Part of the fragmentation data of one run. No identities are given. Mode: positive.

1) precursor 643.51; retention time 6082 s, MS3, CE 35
275.2561: 22
277.2003: 14
293.3081: 100
349.4934: 10
367.4593: 21
399.6646: 15
545.5112: 7
551.5342: 8
615.6498: 12
625.6006: 56

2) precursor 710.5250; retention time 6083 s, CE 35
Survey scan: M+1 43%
293.2233: 15
367.2322: 16
521.4500: 15
543.5152: 27
561.4734: 100
625.5504: 16
629.5209: 5
643.4175: 52
661.5950: 19
678.9998: 6

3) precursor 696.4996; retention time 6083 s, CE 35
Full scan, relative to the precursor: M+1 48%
385.2233: 40
441.4430: 62
442.4093: 29
612.5640: 37
613.5787: 43
630.6085: 84
631.5950: 100
645.4819: 94
680.4564: 38
681.3367: 71

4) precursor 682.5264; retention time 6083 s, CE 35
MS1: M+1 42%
427.3364: 38
430.4948: 45
507.3456: 63
511.5954: 100
519.6719: 27
585.3945: 27
633.6248: 50
646.3506: 27
664.1125: 90
664.7927: 56

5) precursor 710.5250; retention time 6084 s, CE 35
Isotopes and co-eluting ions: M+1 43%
293.2875: 18
367.2840: 15
521.3643: 9
543.3838: 23
561.4262: 100
562.5340: 29
625.5403: 8
643.5247: 43
644.5943: 20
661.4099: 21

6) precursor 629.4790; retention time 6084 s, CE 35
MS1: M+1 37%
369.3284: 2
443.4418: 3
515.5723: 4
519.4975: 3
537.5004: 4
555.5551: 3
592.9886: 2
593.6028: 7
611.4778: 100
612.3626: 3

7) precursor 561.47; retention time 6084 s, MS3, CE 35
275.1978: 11
293.2436: 100
349.4050: 5
367.5278: 2
429.7274: 2
543.3841: 16

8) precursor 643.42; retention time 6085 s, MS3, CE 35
277.3065: 11
289.4119: 13
293.3560: 100
349.4628: 20
515.4828: 14
527.5576: 20
529.5427: 17
601.4389: 10
615.5311: 17
625.5058: 49

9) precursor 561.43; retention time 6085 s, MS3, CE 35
177.1530: 5
247.1475: 2
275.3305: 13
293.3132: 100
294.1734: 7
311.1935: 4
349.3553: 5
366.2919: 2
533.5624: 3
543.4380: 11

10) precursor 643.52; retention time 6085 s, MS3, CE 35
291.3395: 7
293.2994: 100
311.4489: 7
349.5049: 8
351.4871: 11
367.4244: 7
551.4058: 9
587.1936: 6
601.6268: 7
625.5532: 44

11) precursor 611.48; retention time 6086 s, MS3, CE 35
227.4442: 17
293.2993: 13
377.1893: 12
385.3939: 41
477.1833: 18
485.3819: 13
519.4797: 29
537.6044: 13
555.4258: 100
593.5425: 92

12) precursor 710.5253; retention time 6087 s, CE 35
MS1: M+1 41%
367.2361: 12
521.4459: 11
543.3816: 23
561.4255: 100
625.4882: 13
642.9431: 7
643.5442: 45
661.4379: 27
675.4510: 8
693.3454: 7

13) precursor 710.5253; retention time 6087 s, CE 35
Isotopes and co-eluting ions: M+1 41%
293.2855: 11
367.3284: 16
521.5156: 11
543.3658: 20
561.4230: 100
562.5111: 28
625.5077: 11
643.5073: 39
644.5838: 14
661.4186: 24

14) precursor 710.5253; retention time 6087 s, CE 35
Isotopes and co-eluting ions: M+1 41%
544.6584: 30
545.5014: 37
561.6071: 34
562.4666: 100
563.4919: 50
626.7114: 26
627.6026: 35
644.4948: 60
645.5232: 77
662.4236: 35

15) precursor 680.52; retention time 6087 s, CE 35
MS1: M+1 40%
229.1590: 30
468.7540: 28
613.7977: 24
626.5831: 32
627.6255: 33
644.5693: 74
645.5666: 41
661.7606: 58
662.5842: 100
663.5052: 31

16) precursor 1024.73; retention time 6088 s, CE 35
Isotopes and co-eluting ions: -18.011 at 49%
696.6812: 41
698.7909: 100
699.5204: 43
715.1492: 96
718.7494: 41
854.3151: 46
911.6465: 45
926.6478: 55
1007.2563: 58
1008.0872: 53

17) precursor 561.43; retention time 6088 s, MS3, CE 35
275.1537: 15
293.2679: 100
349.2537: 6
367.4671: 5
371.2612: 2
409.3560: 2
445.2173: 3
469.3877: 3
487.4637: 3
543.4680: 13

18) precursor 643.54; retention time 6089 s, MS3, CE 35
227.0944: 16
259.4857: 16
275.3259: 24
293.3469: 100
349.0693: 13
457.7024: 13
471.4952: 10
513.6468: 16
529.2890: 14
625.5159: 98

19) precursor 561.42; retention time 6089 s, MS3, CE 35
195.2309: 4
269.1229: 4
275.2687: 5
293.3131: 100
294.3118: 8
349.4027: 7
367.3232: 5
391.2839: 5
445.4556: 10
543.5214: 5

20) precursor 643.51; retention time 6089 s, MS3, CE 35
215.0843: 18
277.1960: 40
293.3322: 100
331.5557: 15
367.4607: 71
391.4047: 17
511.5161: 28
551.5646: 18
569.6556: 31
625.7218: 100

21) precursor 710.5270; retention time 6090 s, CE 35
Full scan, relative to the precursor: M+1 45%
293.3374: 15
367.3468: 14
521.3483: 22
543.5468: 22
561.5135: 100
625.4675: 21
643.4698: 44
660.8839: 14
661.5562: 35
692.8821: 16

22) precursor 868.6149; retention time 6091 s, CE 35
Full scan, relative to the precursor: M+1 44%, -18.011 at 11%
659.3776: 68
689.6501: 67
701.4952: 100
783.3546: 99
809.5269: 94
815.2326: 92
819.6889: 99
833.3705: 94
849.7858: 76
850.6014: 90

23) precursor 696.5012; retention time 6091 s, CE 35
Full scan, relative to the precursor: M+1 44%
385.2450: 100
441.3568: 81
562.5493: 45
599.3997: 24
611.5512: 34
612.4286: 45
629.5698: 89
630.4091: 60
644.5515: 28
662.5232: 24

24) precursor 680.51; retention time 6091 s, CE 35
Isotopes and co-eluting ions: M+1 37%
446.4761: 23
489.3965: 19
507.4811: 19
518.4374: 24
609.4208: 17
626.6893: 19
627.4792: 31
644.5521: 51
645.3909: 58
662.5012: 100

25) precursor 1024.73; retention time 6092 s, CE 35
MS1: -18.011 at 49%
679.5257: 59
697.5411: 54
699.5178: 47
701.6123: 34
709.0486: 35
713.6848: 100
730.5744: 29
866.5692: 37
895.1843: 38
1006.3358: 63

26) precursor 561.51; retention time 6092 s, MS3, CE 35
206.1591: 5
233.3243: 5
275.2717: 13
293.3273: 100
317.3825: 5
349.5309: 6
445.4075: 9
487.4721: 5
525.3944: 7
543.3384: 11

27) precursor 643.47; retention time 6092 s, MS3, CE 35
293.3664: 100
311.3830: 40
351.1787: 40
491.5486: 22
527.2265: 24
529.7036: 21
533.4726: 26
569.0343: 18
624.9836: 33
625.7166: 99

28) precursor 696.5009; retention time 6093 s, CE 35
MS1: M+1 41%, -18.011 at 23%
543.4281: 33
561.2800: 100
610.5527: 40
611.5217: 53
628.5001: 48
629.6127: 76
643.3579: 50
646.5987: 25
664.4351: 50
665.2915: 28

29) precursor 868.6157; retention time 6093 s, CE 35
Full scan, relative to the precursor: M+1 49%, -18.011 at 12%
543.3928: 47
683.7712: 49
696.8336: 44
726.7019: 29
766.4316: 50
783.5900: 32
797.8560: 46
809.5184: 71
815.2753: 64
850.6973: 100

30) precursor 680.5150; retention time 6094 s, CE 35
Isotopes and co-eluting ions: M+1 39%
351.0410: 17
469.4449: 17
489.0730: 23
518.5274: 43
539.5890: 25
627.5479: 73
631.5606: 28
644.6577: 69
645.4870: 53
662.5632: 100

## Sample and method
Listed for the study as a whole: food metagenome, blank sample
Instrument: LTQ-FT (Thermo Fisher Scientific)
This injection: food: Tofu; organism: food metagenome
Data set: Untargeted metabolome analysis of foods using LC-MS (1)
